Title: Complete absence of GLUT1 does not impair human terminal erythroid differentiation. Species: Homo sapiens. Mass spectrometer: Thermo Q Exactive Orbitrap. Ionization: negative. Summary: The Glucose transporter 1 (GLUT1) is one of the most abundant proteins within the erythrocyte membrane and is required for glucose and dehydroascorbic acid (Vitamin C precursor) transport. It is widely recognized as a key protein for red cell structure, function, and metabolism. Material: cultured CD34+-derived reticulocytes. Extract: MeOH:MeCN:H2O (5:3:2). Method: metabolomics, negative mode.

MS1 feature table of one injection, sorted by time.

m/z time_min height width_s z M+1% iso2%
809.5167 2.34 8.7e3 3 - - -
909.5490 2.34 7.8e3 4 - - -
447.0633 2.34 7.2e3 2 - - -
219.1018 2.34 5.9e3 5 - - -
117.0541 2.34 5.7e3 4 - - -
723.3874 2.34 2.0e4 2 - - -
618.4840 2.34 2.0e4 29 - - -
795.5177 2.34 1.6e4 6 - - -
525.2005 2.34 1.2e4 7 - - -
509.2603 2.34 1.2e4 20 - - -
536.4065 2.34 5.7e3 6 - - -
521.3264 2.35 1.8e4 2 - - -
581.3541 2.35 7.5e3 4 - - -
742.5013 2.35 5.9e3 4 - - -
366.2209 2.36 4.4e4 17 - - -
245.1025 2.36 1.0e4 20 - - -
201.0758 2.36 8.0e3 5 - - -
115.0749 2.36 7.6e3 7 - - -
131.0698 2.36 7.4e3 8 - - -
141.0156 2.36 7.0e3 8 - - -
344.1726 2.36 6.2e3 2 - - -
671.4162 2.36 2.5e4 2 - - -
155.0701 2.36 9.0e3 2 - - -
122.0313 2.36 8.0e3 4 - - -
122.0232 2.36 7.4e3 7 - - -
551.3616 2.36 5.7e3 6 - - -
526.2932 2.37 9.2e3 7 - - -
419.3001 2.37 8.0e3 8 - - -
159.0286 2.37 7.9e3 3 - - -
429.2850 2.37 7.8e3 2 - - -
197.0133 2.37 7.8e3 8 - - -
85.0278 2.37 5.6e3 3 - - -
377.2724 2.38 4.2e4 32 - - -
575.1740 2.38 2.8e4 2 - - -
71.0122 2.38 1.6e4 25 - - -
737.5368 2.38 7.5e3 2 - - -
199.0060 2.38 7.2e3 7 - - -
92.9997 2.38 6.9e3 2 - - -
417.3031 2.38 6.4e3 6 - - -
275.2015 2.38 2.0e4 3 - - -
469.2826 2.38 1.4e4 17 - - -
525.3094 2.38 1.3e4 20 - - -
339.3263 2.38 1.3e4 6 - - -
397.3321 2.38 9.9e3 5 - - -
718.4858 2.38 9.7e3 8 - - -
759.6173 2.38 8.5e3 12 - - -
287.9939 2.38 7.7e3 7 - - -
243.0528 2.39 4.9e4 2 - - -
501.0865 2.39 4.2e4 2 - - -
524.1109 2.39 3.6e4 1 - - -
227.0214 2.39 3.1e4 2 - - -
211.0454 2.39 2.8e4 1 - - -
285.0647 2.39 2.8e4 2 - - -
686.9697 2.39 2.2e4 4 - - -
74.9882 2.39 2.1e4 3 - - -
705.9805 2.39 1.6e4 4 - - -
824.5512 2.39 1.4e4 7 - - -
581.8727 2.39 1.4e4 4 - - -
481.3015 2.39 1.1e4 32 - - -
535.3505 2.39 1.0e4 9 - - -
569.3651 2.39 8.4e3 19 - - -
92.0200 2.39 7.8e3 4 - - -
777.5463 2.39 7.4e3 3 - - -
495.2993 2.39 7.2e3 7 - - -
723.4772 2.39 4.9e4 21 - - -
529.1379 2.39 3.9e4 2 1 48 -
301.2168 2.39 1.5e4 3 - - -
762.5070 2.39 1.5e4 4 - - -
475.3819 2.39 1.5e4 8 - - -
365.3420 2.39 1.5e4 3 - - -
431.2113 2.39 1.4e4 4 - - -
361.2777 2.39 1.0e4 17 - - -
598.3698 2.39 1.0e4 16 - - -
514.2388 2.39 9.2e3 28 - - -
704.9722 2.40 6.8e3 3 - - -
451.2903 2.41 4.0e4 38 1 29 -
911.5643 2.41 2.4e4 5 - - -
251.2012 2.41 1.0e4 4 - - -
581.3542 2.41 1.0e4 3 - - -
596.1208 2.41 8.5e3 3 - - -
273.1340 2.41 4.9e3 2 - - -
450.2961 2.42 3.7e4 40 - - -
373.2773 2.42 1.5e4 30 - - -
158.1255 2.42 1.1e4 2 - - -
161.0992 2.42 9.4e3 5 - - -
311.2589 2.42 8.2e3 7 - - -
295.2275 2.42 7.2e3 3 - - -
330.2910 2.42 7.1e3 14 - - -
354.2023 2.42 6.4e3 2 - - -
704.5960 2.42 6.2e3 10 - - -
755.3457 2.42 4.3e4 2 - - -
773.3567 2.42 3.5e4 2 1 50 -
773.5334 2.42 3.2e4 2 1 50 -
339.2899 2.42 2.6e4 2 - - -
543.4807 2.42 2.1e4 2 - - -
199.1330 2.42 2.0e4 3 - - -
215.1280 2.42 1.2e4 3 - - -
136.8616 2.42 1.1e4 6 - - -
673.4819 2.42 9.9e3 7 - - -
100.9659 2.42 8.9e3 16 - - -
